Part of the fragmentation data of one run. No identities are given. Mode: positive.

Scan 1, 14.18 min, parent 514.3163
88.0441:21,
88.9430:5,
95.0160:6,
100.0711:100,
104.1420:14,
119.0750:25,
122.9440:5,
133.0180:8,
135.1171:7,
184.1700:5,
202.1740:5,
227.2540:10,
285.0891:5,
309.9050:5,
310.3600:28,
335.1920:5,
347.2581:6,
407.2440:6,
443.3690:10,
454.3140:6,
455.1280:11,
461.3230:8

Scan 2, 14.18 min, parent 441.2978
56.9251:9,
71.0850:10,
85.0530:10,
89.1080:21,
90.0110:5,
99.0281:99,
102.0260:5,
118.8370:6,
119.1561:100,
123.1040:8,
132.9790:20,
134.0121:7,
153.1031:5,
177.1240:7,
181.1080:13,
184.1090:7,
283.1130:6,
284.1250:8,
315.1050:10,
352.0970:32,
423.1490:7,
424.3221:7

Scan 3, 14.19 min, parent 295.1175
56.8960:5,
73.0630:11,
90.9491:29,
133.0920:5,
137.1260:5,
179.1810:5,
221.1111:7,
222.1050:4,
225.0551:100,
227.0000:15,
239.1371:4,
277.2350:6

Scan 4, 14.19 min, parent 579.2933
119.1030:11,
120.0861:4,
133.1340:100,
136.0080:7,
163.1430:4,
183.9470:5,
279.1611:10,
293.0920:4,
301.2030:42,
411.0000:5,
411.3700:7,
543.3960:4,
561.0970:6

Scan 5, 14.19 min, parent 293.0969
101.1151:12,
122.9901:100,
148.9840:10,
197.0750:17

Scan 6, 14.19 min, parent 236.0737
56.0550:6,
57.0460:34,
57.9870:12,
58.9291:5,
77.0641:8,
89.0550:6,
95.0430:43,
104.0920:14,
105.0031:8,
121.0700:6,
140.9730:52,
144.1281:5,
179.0871:13,
180.0320:38,
219.0361:100,
221.1380:4

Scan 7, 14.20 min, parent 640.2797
215.9480:4,
511.3670:5,
512.1700:17,
567.2271:19,
568.2220:100,
623.3720:7,
624.2720:33

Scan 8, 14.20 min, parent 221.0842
57.0070:8,
69.0970:5,
73.0230:14,
75.0650:5,
91.0591:12,
93.1060:9,
95.0281:4,
107.0730:5,
121.0580:7,
148.9711:100,
167.0460:5,
177.0331:6,
181.0560:6,
209.0370:5

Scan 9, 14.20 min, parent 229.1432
55.0320:10,
56.9281:6,
69.0201:21,
83.1100:5,
88.0450:7,
94.9940:6,
100.1190:100,
108.0451:16,
114.0531:9,
115.0680:6,
144.9590:9,
151.0190:5,
159.1180:8,
173.0531:6

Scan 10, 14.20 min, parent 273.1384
56.9980:7,
85.0950:9,
105.0671:10,
106.0990:7,
109.0570:14,
121.1560:10,
123.0891:9,
133.1790:8,
135.1190:10,
149.1040:9,
163.1620:8,
167.0661:29,
171.0260:7,
175.1930:8,
180.1050:34,
181.0730:19,
185.0660:7,
189.0381:7,
215.1490:14,
217.1920:16,
227.2040:8,
255.1940:100

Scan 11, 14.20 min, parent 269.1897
54.9771:37,
56.9571:16,
69.0640:21,
71.0720:8,
81.0101:15,
83.0571:12,
85.0960:7,
95.1080:16,
97.0520:12,
99.0871:100,
107.0640:8,
109.0370:20,
111.0691:8,
121.1311:10,
123.1430:20,
135.1461:8,
136.9990:6,
149.0280:7,
163.1230:7,
191.1480:6,
213.0650:12,
251.1711:7

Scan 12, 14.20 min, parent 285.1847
54.9570:35,
56.9400:80,
66.9811:48,
69.0500:48,
71.0320:50,
81.0021:53,
83.1001:66,
84.0651:60,
85.1020:42,
87.9591:35,
95.0790:100,
99.0700:98,
122.9600:58,
142.0730:47,
143.0620:62,
144.0970:56,
155.1090:37,
159.9610:79,
215.9850:54,
229.2200:34,
267.3070:44,
268.9260:94

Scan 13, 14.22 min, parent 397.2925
56.9880:8,
71.0391:8,
85.0040:6,
89.0690:11,
95.1120:10,
100.9631:9,
107.0730:13,
111.0710:5,
113.1490:7,
119.1320:100,
129.0621:6,
133.0961:40,
135.0491:38,
145.0841:6,
149.0010:6,
197.1010:5,
207.1190:23,
226.8820:6,
263.0270:8,
361.2751:7,
379.1540:6,
380.2280:7

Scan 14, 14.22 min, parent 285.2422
54.8940:62,
56.9921:84,
69.0360:43,
70.9711:60,
81.0490:78,
83.0311:54,
84.0230:63,
85.0630:51,
88.0660:76,
95.0680:91,
97.0731:48,
98.9950:100,
109.0170:63,
142.1570:72,
143.0531:90,
144.0550:94,
159.9630:84,
173.0370:65,
225.0930:46,
257.1341:43,
267.2050:80,
268.9080:70

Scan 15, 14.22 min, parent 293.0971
56.9811:27,
101.0810:5,
123.0300:53,
124.0540:31,
157.1300:6,
160.9820:49,
165.0491:21,
171.1181:6,
175.0590:10,
179.0590:7,
197.1411:4,
198.0140:8,
203.1150:41,
220.8180:10,
221.1750:100,
238.1430:5,
277.2090:9

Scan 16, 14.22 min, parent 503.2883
86.0850:4,
88.0980:15,
89.0090:5,
121.0310:13,
123.1140:7,
124.0460:6,
133.0820:5,
135.9540:58,
149.1350:6,
164.9780:40,
167.0530:6,
168.1610:8,
218.1730:7,
239.0131:3,
286.1680:13,
299.0630:15,
345.0260:4,
409.1440:8,
415.0100:8,
443.2230:3,
467.2360:5,
503.2870:100

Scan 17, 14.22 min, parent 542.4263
104.0831:79,
184.0630:100,
524.3600:14

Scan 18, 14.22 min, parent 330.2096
68.9540:9,
95.0360:6,
97.0381:16,
98.9741:100,
100.9750:6,
111.0590:6,
122.9931:6,
133.1370:6,
149.0051:7,
174.9770:13,
176.9800:10,
187.0710:83,
213.1390:6,
221.9901:9,
227.0820:10,
239.0871:6,
240.0410:15,
245.0250:6,
269.2280:16,
273.2470:7,
283.1090:6,
311.1810:11

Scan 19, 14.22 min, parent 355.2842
56.9551:24,
73.0041:62,
81.0430:7,
83.0520:13,
85.1080:8,
91.0860:66,
95.0681:12,
97.0070:8,
101.0550:8,
107.0611:12,
109.0340:8,
119.1050:12,
123.1131:7,
149.0550:8,
199.0791:15,
249.2410:18,
267.1570:8,
269.0190:14,
277.2010:9,
284.9590:100,
295.0840:13,
337.1770:9

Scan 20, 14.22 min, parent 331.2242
55.0560:11,
70.9650:6,
83.0601:8,
90.9540:12,
92.0080:7,
97.0380:6,
99.0100:80,
108.0760:21,
110.9520:7,
116.9760:8,
121.1610:7,
134.9720:6,
148.9910:10,
161.0770:9,
174.9520:6,
176.9371:8,
203.2230:7,
228.9880:13,
231.1870:5,
271.2430:23,
313.2980:14,
331.2210:100

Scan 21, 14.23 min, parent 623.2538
73.0290:7,
91.0390:4,
149.0300:20,
167.0661:20,
220.9850:60,
225.0640:69,
226.9981:11,
239.0251:100,
281.0920:8,
295.1581:62,
298.9771:43,
313.0780:15,
355.0350:7,
369.1300:26,
511.0960:8,
512.1260:21,
567.3160:8,
568.2360:69

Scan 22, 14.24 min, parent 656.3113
509.1260:17,
565.2700:100,
583.3460:5,
620.8591:5,
621.2990:96,
639.2501:6

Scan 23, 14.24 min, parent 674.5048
69.0840:9,
71.1051:30,
83.0281:15,
84.9800:39,
86.9741:9,
89.0581:100,
131.1741:5,
133.0450:84,
177.0790:30,
283.0360:4,
459.2631:10,
657.5311:5

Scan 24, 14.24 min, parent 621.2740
337.0070:4,
377.0170:4,
393.1260:6,
509.1290:38,
565.1981:100

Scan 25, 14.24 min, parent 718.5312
69.0320:5,
71.0101:19,
83.1031:22,
84.1010:6,
87.0460:20,
97.0911:6,
102.0140:7,
117.0890:6,
131.0920:11,
133.0571:100,
175.1361:6,
177.1100:32,
221.1321:11,
225.0451:5,
449.4341:5,
476.9491:12,
485.2660:6,
618.4620:4,
685.3940:4,
700.3080:11,
700.7210:5,
701.3691:6

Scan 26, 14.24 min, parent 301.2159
68.9890:21,
83.0421:23,
95.1140:21,
105.0390:21,
109.1450:36,
113.0870:21,
131.1570:23,
133.1140:87,
159.0350:33,
171.0211:20,
173.1040:100,
185.1180:20,
187.0950:38,
199.1520:28,
213.1910:34,
227.1021:23,
241.2460:30,
242.0480:65,
245.0551:73,
255.1280:89,
265.1750:24,
283.1360:72

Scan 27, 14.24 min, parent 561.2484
119.0740:26,
133.0291:100,
226.1211:4,
242.9681:5,
411.3470:5,
543.1600:5

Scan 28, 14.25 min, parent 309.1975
56.9180:70,
58.0220:15,
58.9060:98,
60.0471:36,
69.0120:16,
70.9110:12,
81.0250:15,
84.0251:16,
95.1311:23,
97.1350:23,
101.0480:100,
109.0960:14,
123.1250:27,
149.1110:35,
167.0981:12,
180.9810:19,
197.8201:19,
250.1711:43,
253.1181:19,
254.0520:60,
265.1680:27,
293.1300:14

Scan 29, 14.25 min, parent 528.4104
85.1170:19,
86.9911:10,
89.0160:100,
102.0250:10,
103.0691:9,
104.0350:9,
119.0030:22,
123.1041:13,
134.0321:29,
177.0481:13,
184.0710:31,
197.0291:10,
239.0471:13,
301.1300:9,
346.1711:11,
372.1960:23,
385.3011:9,
399.2901:13,
469.2231:8,
510.9680:11,
511.3851:23,
512.3801:25

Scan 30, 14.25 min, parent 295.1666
57.0051:11,
73.0130:20,
91.0471:26,
95.0721:5,
123.0630:4,
133.0000:5,
221.1570:7,
224.9610:100,
226.9621:16,
239.1440:4

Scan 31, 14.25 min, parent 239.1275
55.0120:18,
57.0090:44,
68.9151:18,
71.0370:17,
73.0051:31,
81.0061:15,
82.9860:16,
85.0970:20,
88.9630:25,
90.9740:57,
95.0940:29,
105.0811:37,
109.1140:44,
119.1431:100,
122.9960:27,
133.0680:24,
163.0460:13,
165.0080:19,
179.2250:13,
183.0560:24,
197.0520:12,
221.0980:78

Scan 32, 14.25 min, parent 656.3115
510.0750:11,
565.2750:17,
566.2360:100,
584.1630:7,
622.3210:93,
622.8671:7,
640.3330:6

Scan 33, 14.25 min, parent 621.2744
454.0551:4,
509.2100:12,
510.2040:33,
565.2681:15,
566.3000:100

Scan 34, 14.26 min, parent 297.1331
54.9030:51,
57.0090:38,
69.0640:20,
71.0660:17,
73.0350:25,
81.0790:54,
83.0660:19,
91.0680:31,
95.0750:26,
97.0240:22,
109.1320:16,
121.1260:23,
123.0760:18,
133.1541:83,
185.0410:21,
225.1760:41,
227.0520:100,
229.0440:16,
241.0990:73,
279.2730:33,
280.9170:32,
282.9781:45

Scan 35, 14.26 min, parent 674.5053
71.9940:6,
83.8820:10,
85.0751:29,
86.0840:9,
88.9970:100,
89.9910:23,
99.0810:9,
130.8680:7,
133.0510:95,
134.0910:14,
135.1540:7,
148.8130:7,
176.0571:7,
177.2030:9,
357.2861:7,
397.3101:8,
430.3660:6,
449.3231:7,
460.3470:19,
483.9920:9,
575.0790:13,
658.7800:10

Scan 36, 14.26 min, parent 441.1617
85.1090:5,
89.0301:8,
98.9891:100,
119.0680:42,
133.0440:11,
181.0050:6,
283.2670:6,
352.0810:43,
423.1281:4

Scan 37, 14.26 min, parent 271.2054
54.9401:68,
57.0070:100,
66.9861:28,
68.9560:61,
71.0380:52,
81.0400:73,
83.0550:74,
88.0450:52,
94.9550:82,
97.0710:71,
99.1100:44,
107.1150:31,
109.0630:83,
121.0540:51,
130.0640:47,
133.0531:36,
141.9890:84,
147.0561:31,
159.0481:29,
197.0910:31,
215.1670:37,
253.1910:36

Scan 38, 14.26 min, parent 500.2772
56.9600:28,
61.9891:41,
95.0991:19,
107.0501:19,
123.1420:28,
133.0571:25,
149.1830:21,
162.9261:18,
194.9981:29,
201.0820:19,
202.0701:22,
237.1051:28,
353.0750:22,
354.2940:57,
359.2211:22,
360.2220:100,
387.1540:19,
410.2010:61,
413.2621:20,
438.2780:45,
441.0910:40,
483.2271:39

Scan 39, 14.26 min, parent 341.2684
54.9491:15,
56.9561:8,
66.9940:8,
69.0830:6,
72.9751:69,
81.0170:12,
83.0220:4,
85.0500:6,
91.0461:63,
95.0010:10,
96.9930:5,
99.0530:100,
109.1490:7,
123.0760:7,
191.1571:5,
225.0610:6,
229.0910:9,
269.0330:5,
285.1000:13,
305.2061:10,
323.0580:8,
325.0270:18

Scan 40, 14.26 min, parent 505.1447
73.0000:10,
121.0530:100,
123.0650:39,
132.9910:11,
136.1000:16,
138.0330:65,
146.8940:13,
148.9910:14,
164.0191:10,
165.0740:20,
165.9361:13,
166.9720:10,
216.2151:10,
277.1100:15,
286.1931:14,
300.8810:11,
375.1281:67,
405.2931:13,
411.1570:76,
449.2661:11,
461.0630:10,
487.2401:15

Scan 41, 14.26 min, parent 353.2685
56.9530:63,
68.9521:26,
71.0670:36,
80.9610:23,
85.1041:25,
88.9421:37,
95.0991:42,
99.0720:47,
121.0180:22,
123.1460:25,
135.0921:24,
151.0620:25,
195.1410:85,
239.0800:55,
241.1170:48,
253.1101:41,
293.1400:28,
295.2090:100,
297.0530:71,
297.3680:50,
309.1650:23,
335.2760:60

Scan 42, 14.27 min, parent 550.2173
149.1270:21,
166.8951:29,
168.0020:26,
221.0030:36,
222.0900:50,
223.1040:37,
224.1770:19,
225.0490:34,
225.9750:39,
227.1230:32,
239.0270:62,
240.0450:90,
241.0190:100,
296.0441:24,
297.1670:28,
298.1520:33,
300.0780:29,
370.1261:21,
371.0081:21,
371.3860:17,
372.0700:36,
535.3170:23

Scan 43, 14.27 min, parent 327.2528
56.9560:16,
66.9690:9,
71.0050:7,
80.9950:9,
83.0281:7,
85.0180:9,
95.0100:17,
97.0981:7,
98.9631:100,
109.1140:8,
120.9710:7,
123.1471:8,
153.0760:23,
171.0870:11,
174.9250:16,
215.1861:12,
228.0981:8,
229.0730:11,
232.9980:33,
250.9091:13,
271.1490:33,
309.2230:13

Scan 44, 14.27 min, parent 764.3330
88.0920:23,
142.1501:100,
286.2010:8,
492.4561:5,
567.2450:7,
598.5330:5,
662.1910:5,
746.2900:5

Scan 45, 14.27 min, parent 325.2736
56.9621:66,
69.0000:45,
71.0191:32,
80.9850:30,
83.0861:56,
85.0860:35,
93.0330:22,
95.0700:57,
96.9970:35,
109.0720:72,
111.0900:28,
123.0821:35,
135.0530:26,
137.1350:26,
164.8990:22,
193.0580:21,
213.0110:37,
237.0581:26,
247.2580:26,
269.0981:71,
289.1990:26,
307.2870:100

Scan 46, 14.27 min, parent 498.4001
56.8950:27,
58.9280:45,
70.9480:67,
85.0431:66,
88.9731:91,
102.0610:25,
104.0691:84,
123.0521:71,
133.0220:100,
176.9360:37,
184.0990:51,
195.1491:25,
202.0220:36,
216.1371:23,
283.2810:46,
284.7340:61,
414.1190:27,
427.3091:55,
438.2030:43,
445.2440:44,
450.1480:26,
481.2981:38

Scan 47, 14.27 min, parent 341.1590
67.0300:9,
68.9960:7,
71.0240:8,
72.8890:100,
81.0611:9,
85.0770:10,
91.0151:90,
95.1170:17,
99.0311:59,
109.0270:10,
134.9940:7,
137.1240:7,
149.1350:6,
151.0280:6,
177.0441:8,
228.8710:6,
267.2101:7,
285.0220:10,
305.2720:14,
323.2111:18,
324.9351:33,
341.1640:84

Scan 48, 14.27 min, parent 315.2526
54.8940:28,
57.0121:47,
71.0720:37,
81.0281:34,
91.0561:100,
92.0020:56,
92.9800:23,
95.1031:21,
97.0620:25,
111.0910:18,
121.0510:58,
139.0851:90,
148.9780:68,
149.9320:27,
151.0440:29,
185.0621:28,
187.0500:57,
203.1260:78,
226.0870:23,
227.2330:23,
255.0231:16,
269.1570:18

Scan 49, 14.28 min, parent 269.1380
55.8941:18,
56.9121:82,
69.0220:56,
70.0300:23,
71.0710:55,
80.9820:38,
83.0661:42,
84.0890:18,
88.0711:31,
97.0701:26,
98.9730:100,
100.0670:38,
109.1180:49,
110.0890:26,
123.0060:30,
124.1100:23,
138.0161:33,
158.1331:23,
210.1920:23,
228.2010:43,
252.1511:21,
253.1131:24

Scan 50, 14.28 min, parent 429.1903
56.9331:4,
71.0330:6,
72.9450:16,
91.0251:14,
98.9451:27,
119.0580:11,
120.9270:5,
133.0161:100,
139.0761:6,
140.0850:6,
148.9901:13,
166.9100:9,
185.2300:4,
186.1280:7,
203.0811:24,
204.1510:17,
205.0941:9,
208.9460:10,
325.0481:6,
341.2761:5,
359.0310:64

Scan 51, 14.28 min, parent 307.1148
56.9661:28,
71.0161:13,
81.0280:30,
83.0841:16,
97.0970:23,
107.0590:17,
109.0590:24,
111.0400:14,
121.0510:100,
135.0401:17,
137.0690:18,
147.1300:13,
149.0240:41,
158.9320:13,
163.0310:14,
179.2111:14,
213.0210:38,
243.0881:14,
250.9541:56,
261.1410:20,
265.0651:14,
271.2121:14

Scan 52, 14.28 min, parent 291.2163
56.9670:59,
71.0020:40,
81.0690:22,
85.0810:100,
89.0860:38,
95.0331:34,
97.0220:22,
105.0990:17,
107.1031:18,
109.1020:39,
121.0871:77,
123.0561:70,
133.0440:19,
149.1110:17,
171.1480:18,
197.0830:29,
199.1200:23,
203.1580:19,
231.2100:17,
249.1890:44,
255.1521:42,
273.1510:55

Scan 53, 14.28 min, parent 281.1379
54.9011:37,
67.0500:25,
69.0020:74,
70.9920:28,
72.9641:39,
81.0471:42,
83.0551:56,
85.1180:40,
91.0701:38,
97.1050:48,
107.0610:66,
109.0141:36,
123.0960:30,
133.1380:26,
135.0400:83,
137.0110:28,
148.9020:56,
149.9110:62,
150.9410:100,
225.1530:27,
264.8571:45,
266.9210:88

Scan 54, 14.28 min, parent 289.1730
80.9860:30,
85.1110:65,
95.0160:40,
98.9950:38,
109.1470:37,
119.0961:21,
121.0050:64,
123.1051:23,
135.0580:23,
145.0280:24,
148.0181:22,
149.1380:22,
159.0420:22,
163.1280:21,
165.0860:20,
173.0500:27,
201.1611:21,
229.1040:47,
243.1450:40,
247.2030:27,
271.2260:100,
272.1700:21

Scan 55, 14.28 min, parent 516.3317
85.0640:7,
102.1320:100,
104.0201:5,
119.1381:34,
135.0440:7,
183.9840:5,
427.3280:4,
498.3430:5

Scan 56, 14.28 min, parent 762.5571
71.1011:32,
85.0310:38,
86.9810:8,
88.0270:14,
89.0910:75,
117.0431:9,
122.9481:9,
133.0510:86,
142.0650:100,
171.0560:10,
177.1490:16,
184.0411:19,
221.0711:9,
301.0350:9,
353.0520:8,
357.0990:8,
361.2270:9,
401.1910:9,
449.3780:16,
450.4200:21,
702.1660:7,
744.2610:15

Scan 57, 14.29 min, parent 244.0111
54.9160:60,
56.9820:29,
72.9080:37,
83.0560:69,
84.0871:87,
99.0001:93,
107.0480:27,
119.1000:35,
121.0730:47,
132.9540:44,
135.0590:32,
145.0681:47,
147.0840:49,
149.0121:26,
159.1590:24,
160.9950:100,
162.9590:73,
171.1060:29,
175.0661:36,
189.1520:46,
217.0230:42,
227.1610:46

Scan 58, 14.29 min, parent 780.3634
88.0561:13,
111.0620:5,
142.0590:88,
184.1740:6,
265.0461:5,
313.2600:9,
377.2410:5,
393.1950:8,
397.2610:5,
496.4780:5,
500.1711:4,
509.1281:38,
565.2020:100,
565.6141:6,
597.5731:5,
621.3150:97,
629.5270:6,
640.3090:5,
667.2991:7,
691.4920:5,
727.7731:8,
750.0911:6

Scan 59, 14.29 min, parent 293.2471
101.0451:15,
122.9990:100,
149.0710:11,
197.0190:13

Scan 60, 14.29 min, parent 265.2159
54.9061:29,
58.9320:30,
66.9041:48,
69.0200:79,
80.8891:71,
83.0560:42,
93.1060:32,
95.0740:95,
96.9520:38,
109.1130:83,
111.1411:31,
121.0991:42,
123.1180:67,
133.0060:100,
135.0220:66,
136.9811:31,
149.0180:50,
159.0231:34,
177.0780:38,
205.1250:46,
219.0531:46,
247.1270:89

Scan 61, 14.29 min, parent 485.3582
57.0560:19,
85.0940:38,
89.0490:94,
90.1120:16,
102.0310:53,
123.0960:24,
133.0400:100,
134.1010:19,
177.0860:40,
184.1931:91,
202.1191:34,
228.1480:15,
238.9870:15,
284.2770:29,
285.2080:59,
302.2540:21,
328.0570:21,
345.1900:15,
385.0940:25,
397.2950:39,
451.7881:17,
467.3240:42

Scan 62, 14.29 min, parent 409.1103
83.0021:8,
109.0171:8,
111.0391:6,
123.1490:12,
135.1481:8,
146.9330:8,
148.9290:8,
161.1300:6,
195.0960:14,
196.9701:10,
228.9550:100,
239.0440:22,
271.0390:73,
279.0280:9,
289.0960:11,
307.0951:9,
321.2411:7,
335.2041:15,
345.1310:8,
349.2680:19,
353.2201:9,
391.1860:11

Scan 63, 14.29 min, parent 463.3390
91.0720:7,
123.0930:3,
146.9181:3,
149.0651:7,
158.9990:3,
167.0710:5,
174.9820:4,
223.1340:4,
225.0200:5,
299.2090:4,
340.8970:4,
341.2140:6,
341.9760:15,
358.9830:29,
359.9680:76,
427.3311:4,
430.0270:26,
445.2320:4,
446.1580:3,
463.3410:100

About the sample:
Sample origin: Homo sapiens
Instrument: Orbitrap Eclipse
Material: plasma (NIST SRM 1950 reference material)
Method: MS/MS in quadrupole linear ion trap
Data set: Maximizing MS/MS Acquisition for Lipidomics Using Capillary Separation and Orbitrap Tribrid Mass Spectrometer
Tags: lipidomics, nanoLC, tribrid instrument
